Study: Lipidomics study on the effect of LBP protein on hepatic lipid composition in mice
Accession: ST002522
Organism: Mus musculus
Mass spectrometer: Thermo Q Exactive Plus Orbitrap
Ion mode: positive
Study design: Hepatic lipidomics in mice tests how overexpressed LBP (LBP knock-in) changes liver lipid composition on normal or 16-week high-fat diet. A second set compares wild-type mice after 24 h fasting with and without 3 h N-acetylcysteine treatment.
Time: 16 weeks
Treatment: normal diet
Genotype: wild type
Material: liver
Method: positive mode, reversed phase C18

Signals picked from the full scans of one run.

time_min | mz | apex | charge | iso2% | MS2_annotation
16.93 | 815.714 | 2.5e6 | 1 | - |
16.93 | 931.776 | 1.8e6 | 1 | - |
16.93 | 867.745 | 1.6e6 | 1 | 21 |
16.93 | 836.774 | 1.6e6 | 1 | - | TG 49:1, C52H98O6 [M+NH4]+
16.93 | 841.729 | 1.0e6 | 1 | - |
16.96 | 888.805 | 2.2e6 | 1 | 27 | TG 53:3, C56H102O6 [M+NH4]+
16.96 | 893.761 | 1.5e6 | 1 | 20 | C56H102NaO6+
17.03 | 1650.454 | 2.9e6 | - | - |
17.03 | 801.698 | 2.2e6 | 1 | 18 |
17.05 | 796.742 | 7.4e6 | 1 | 14 | TG 46:0, C49H94O6 [M+NH4]+
17.05 | 907.776 | 6.8e6 | 1 | 23 |
17.05 | 848.774 | 4.4e6 | 1 | - | TG 50:2, C53H98O6 [M+NH4]+
17.05 | 822.758 | 2.6e6 | 1 | - | TG 48:1, C51H96O6 [M+NH4]+
17.05 | 897.732 | 2.4e6 | 1 | 25 |
17.07 | 850.789 | 3.3e8 | 1 | 26 |
17.07 | 876.805 | 2.4e8 | 1 | 24 | TG 52:2, C55H102O6 [M+NH4]+
17.07 | 902.820 | 6.2e7 | 1 | - |
17.07 | 881.760 | 2.2e7 | 1 | 20 | C55H102O6 [M+Na]+
17.07 | 855.744 | 2.0e7 | 1 | 19 |
17.07 | 577.521 | 1.0e7 | 1 | - | C37H69O4+
17.07 | 920.868 | 5.8e6 | 1 | 25 |
17.07 | 934.883 | 5.5e6 | 1 | 20 |
17.07 | 1658.530 | 5.0e6 | - | - |
17.07 | 1688.497 | 4.7e6 | 1 | 73 |
17.07 | 1715.518 | 3.6e6 | - | - |
17.07 | 212.694 | 3.5e6 | 2 | - |
17.07 | 960.899 | 3.2e6 | 1 | 29 |
17.07 | 947.887 | 3.1e6 | 1 | - |
17.07 | 946.883 | 2.9e6 | - | - |
17.07 | 219.198 | 2.6e6 | - | - |
17.07 | 603.537 | 2.3e6 | - | - | C39H72O5 [M+H-H2O]+
17.07 | 871.719 | 2.2e6 | 1 | - |
17.07 | 212.944 | 2.2e6 | - | - |
17.07 | 212.700 | 2.1e6 | - | - |
17.07 | 219.204 | 1.6e6 | - | - |
17.07 | 219.448 | 1.6e6 | - | - |
17.07 | 212.951 | 1.3e6 | - | - |
17.07 | 892.835 | 1.1e6 | - | - |
17.09 | 824.774 | 7.6e8 | 1 | 17 |
17.09 | 829.728 | 3.6e7 | 1 | 17 |
17.09 | 551.506 | 3.4e7 | 1 | 9 |
17.09 | 894.852 | 1.3e7 | 1 | 25 |
17.09 | 908.867 | 1.3e7 | 1 | 23 |
17.09 | 1636.466 | 8.4e6 | 1 | 70 |
17.09 | 206.190 | 7.4e6 | - | - |
17.09 | 1631.513 | 6.9e6 | 1 | - |
17.09 | 206.196 | 5.5e6 | - | - |
17.09 | 928.836 | 5.0e6 | 1 | - | TG 56:4, C59H106O6 [M+NH4]+
17.09 | 1662.483 | 4.9e6 | 1 | 80 |
17.09 | 206.441 | 4.2e6 | - | - |
17.09 | 845.704 | 3.9e6 | 1 | 20 |
17.09 | 866.823 | 2.4e6 | 1 | - |
17.09 | 778.768 | 1.6e6 | - | - |
17.09 | 301.545 | 1.5e6 | - | - |
17.11 | 579.537 | 1.1e6 | - | - |
17.14 | 1721.472 | 1.9e6 | 1 | - |
17.20 | 869.760 | 2.8e6 | 1 | 20 | C54H102O6 [M+Na]+
17.20 | 890.821 | 2.0e6 | 1 | - | TG 53:2, C56H104O6 [M+NH4]+
17.23 | 838.789 | 2.7e7 | 1 | 18 | TG 49:0, C52H100O6 [M+NH4]+
17.23 | 843.745 | 9.6e6 | 1 | 18 |
17.23 | 864.805 | 6.5e6 | 1 | - | TG 51:1, C54H102O6 [M+NH4]+
17.23 | 866.819 | 4.0e6 | 1 | 16 |
17.25 | 855.744 | 1.3e7 | 1 | - |
17.25 | 871.719 | 1.1e6 | 1 | - |
17.27 | 824.774 | 1.2e8 | 1 | 17 |
17.27 | 850.789 | 4.5e7 | 1 | - |
17.27 | 829.729 | 3.0e7 | 1 | 19 |
17.27 | 1636.467 | 2.9e6 | 1 | 56 |
17.27 | 845.703 | 2.8e6 | 1 | 23 |
17.27 | 1662.483 | 1.6e6 | 1 | - |
17.27 | 206.190 | 1.3e6 | 2 | - |
17.32 | 883.775 | 2.3e7 | 1 | - | C55H104O6 [M+Na]+
17.32 | 899.749 | 2.6e6 | 1 | - |
17.32 | 909.790 | 2.3e6 | 1 | - |
17.32 | 934.883 | 1.8e6 | - | - |
17.32 | 1665.500 | 1.4e6 | - | - |
17.34 | 878.820 | 4.9e8 | 1 | 27 | TG 52:1, C55H104O6 [M+NH4]+
17.34 | 904.836 | 2.8e7 | 1 | - | TG 54:2, C57H106O6 [M+NH4]+
17.34 | 1713.591 | 1.1e7 | 1 | 74 |
17.34 | 948.899 | 8.2e6 | 1 | 21 |
17.34 | 962.914 | 7.4e6 | 1 | 28 | C61H120NO6+
17.34 | 1718.543 | 6.9e6 | 1 | 77 |
17.34 | 219.701 | 5.2e6 | - | - |
17.34 | 605.554 | 5.1e6 | 1 | - | C39H73O4+
17.34 | 577.521 | 4.7e6 | 1 | - | C37H69O4+
17.34 | 930.851 | 4.5e6 | 1 | - |
17.34 | 219.708 | 3.3e6 | 2 | - |
17.34 | 219.952 | 3.2e6 | - | - |
17.34 | 1740.609 | 2.7e6 | - | - |
17.34 | 313.275 | 2.4e6 | - | - |
17.34 | 219.959 | 2.0e6 | - | - |
17.34 | 1744.560 | 1.8e6 | - | - |
17.34 | 920.868 | 1.4e6 | - | - |
17.34 | 1746.566 | 1.4e6 | - | - |
17.34 | 956.860 | 1.2e6 | 1 | - |
17.36 | 852.805 | 1.7e9 | 1 | 19 |
17.36 | 579.537 | 5.9e7 | 1 | 8 |
17.36 | 857.759 | 4.6e7 | 1 | 19 |
17.36 | 922.883 | 3.2e7 | 1 | 19 |
17.36 | 936.899 | 2.9e7 | 1 | 24 |
17.36 | 551.505 | 2.6e7 | 1 | 8 |
17.36 | 1687.574 | 2.3e7 | 1 | 73 |
17.36 | 213.198 | 1.6e7 | 2 | - |
17.36 | 1692.528 | 1.3e7 | 1 | 78 |
17.36 | 213.204 | 1.3e7 | 2 | - |
17.36 | 213.448 | 9.6e6 | - | - |
17.36 | 213.455 | 7.3e6 | - | - |
17.36 | 873.735 | 4.4e6 | 1 | 28 |
17.36 | 341.306 | 1.6e6 | - | - | C21H41O3+
17.36 | 384.336 | 1.2e6 | - | - |
17.36 | 925.748 | 1.2e6 | 1 | - |
17.38 | 838.790 | 4.3e6 | 1 | 19 | TG 49:0, C52H100O6 [M+NH4]+
17.38 | 301.542 | 1.4e6 | - | - |
17.47 | 866.820 | 4.2e7 | 1 | 19 |
17.47 | 892.835 | 5.7e6 | 1 | - | TG 53:1, C56H106O6 [M+NH4]+
17.47 | 894.851 | 5.3e6 | 1 | 16 |
17.47 | 871.775 | 4.8e6 | 1 | 16 |
17.47 | 1707.549 | 1.5e6 | - | - |
17.47 | 1721.562 | 1.1e6 | - | - |
17.49 | 1692.528 | 5.9e6 | - | - |
17.49 | 1694.536 | 4.3e6 | - | - |
17.49 | 1687.574 | 2.8e6 | 1 | - |
17.56 | 911.806 | 5.4e6 | 1 | 23 |
17.56 | 934.882 | 3.6e6 | 1 | - |
17.56 | 932.867 | 2.3e6 | 1 | - | TG 56:2, C59H110O6 [M+NH4]+
17.56 | 990.948 | 1.5e6 | 1 | - |
17.58 | 880.836 | 1.3e9 | 1 | 20 | TG 52:0, C55H106O6 [M+NH4]+
17.58 | 906.851 | 8.8e7 | 1 | - | TG 54:1, C57H108O6 [M+NH4]+
17.58 | 579.537 | 3.8e7 | 1 | 9 | C37H71O4+
17.58 | 950.915 | 2.5e7 | 1 | 25 |
17.58 | 964.930 | 2.5e7 | 1 | 22 |
17.58 | 1743.637 | 2.2e7 | 1 | 79 |
17.58 | 607.569 | 2.1e7 | 1 | 10 | C39H75O4+
17.58 | 220.206 | 1.4e7 | 2 | - |
17.58 | 1748.591 | 1.2e7 | 1 | 94 |
17.58 | 220.212 | 9.3e6 | 2 | - |
17.58 | 220.456 | 8.6e6 | - | - |
17.58 | 220.463 | 5.4e6 | - | - |
17.58 | 901.765 | 5.0e6 | 1 | 22 |
17.58 | 881.758 | 3.7e6 | - | - |
17.58 | 1769.651 | 2.0e6 | 1 | 81 |
17.58 | 921.864 | 2.0e6 | - | - |
17.58 | 605.553 | 1.7e6 | - | - |
17.58 | 1774.605 | 1.5e6 | - | - |
17.58 | 984.886 | 1.3e6 | 1 | - |
17.58 | 976.932 | 1.2e6 | 1 | - |
17.60 | 885.791 | 4.3e7 | 1 | 19 |
17.60 | 301.546 | 1.7e6 | - | - |
17.68 | 894.851 | 1.3e7 | 1 | 21 | TG 53:0, C56H108O6 [M+NH4]+
17.68 | 953.779 | 1.1e6 | - | - |
17.71 | 899.807 | 1.8e6 | 1 | 23 |
17.77 | 934.884 | 2.4e6 | - | - |
17.80 | 908.868 | 1.4e8 | 1 | 21 | TG 54:0, C57H110O6 [M+NH4]+
17.80 | 913.823 | 2.6e7 | 1 | 20 |
17.80 | 936.899 | 1.0e7 | 1 | 22 |
17.80 | 607.569 | 5.1e6 | 1 | - |
17.80 | 992.963 | 4.7e6 | 1 | 26 |
17.80 | 978.947 | 4.3e6 | 1 | 25 |
17.80 | 935.884 | 2.3e6 | - | - |
17.80 | 929.797 | 2.1e6 | 1 | - |
17.80 | 227.213 | 1.5e6 | 2 | - |
17.89 | 580.642 | 1.1e6 | - | - |
18.73 | 848.774 | 4.7e6 | 1 | - | TG 50:2, C53H98O6 [M+NH4]+
18.73 | 822.759 | 3.5e6 | 1 | - | TG 48:1, C51H96O6 [M+NH4]+
18.73 | 853.733 | 1.4e6 | 1 | - | C53H98NaO6+
18.75 | 796.743 | 7.3e6 | 1 | 16 | TG 46:0, C49H94O6 [M+NH4]+
18.75 | 801.698 | 2.0e6 | 1 | - |
18.78 | 850.789 | 6.1e7 | 1 | - |
18.78 | 876.805 | 1.2e7 | 1 | - | TG 52:2, C55H102O6 [M+NH4]+
18.78 | 855.744 | 1.0e7 | 1 | - |
18.78 | 881.763 | 1.8e6 | 1 | - |
18.78 | 810.759 | 1.1e6 | - | - |
18.80 | 824.774 | 1.3e8 | 1 | 18 |
18.80 | 829.729 | 1.9e7 | 1 | 18 |
18.80 | 551.506 | 6.4e6 | 1 | 8 |
18.80 | 894.852 | 5.0e6 | 1 | 23 | C56H112NO6+
18.80 | 934.883 | 2.3e6 | 1 | - | C59H116NO6+
18.80 | 864.804 | 2.1e6 | 1 | - | TG 51:1, C54H102O6 [M+NH4]+
18.80 | 920.868 | 1.7e6 | 1 | - |
18.80 | 1636.467 | 1.7e6 | 1 | - |
18.80 | 577.521 | 1.7e6 | 1 | - | C37H69O4+
18.80 | 845.704 | 1.6e6 | 1 | - |
18.80 | 206.190 | 1.2e6 | - | - |
18.82 | 838.789 | 5.7e6 | 1 | 16 | TG 49:0, C52H100O6 [M+NH4]+
18.82 | 905.837 | 2.2e6 | - | - |
18.82 | 904.835 | 2.1e6 | - | - | TG 54:2, C57H106O6 [M+NH4]+
18.84 | 852.805 | 3.4e8 | 1 | 18 |
18.84 | 878.820 | 9.3e7 | 1 | - | TG 52:1, C55H104O6 [M+NH4]+
18.84 | 857.760 | 2.6e7 | 1 | 18 |
18.84 | 579.537 | 1.1e7 | 1 | 8 | C37H71O4+
18.84 | 936.899 | 1.1e7 | 1 | 25 |
18.84 | 922.884 | 9.3e6 | 1 | 21 | C58H116NO6+
18.84 | 883.775 | 9.2e6 | 1 | - |
18.84 | 1692.529 | 4.5e6 | 1 | 59 |
18.84 | 213.198 | 3.8e6 | - | - |
18.84 | 1687.574 | 3.6e6 | - | - |
18.84 | 962.915 | 2.7e6 | 1 | - | C61H120NO6+
18.84 | 873.734 | 2.5e6 | 1 | 19 |
18.84 | 948.899 | 2.3e6 | 1 | - |
18.84 | 213.204 | 2.2e6 | - | - |
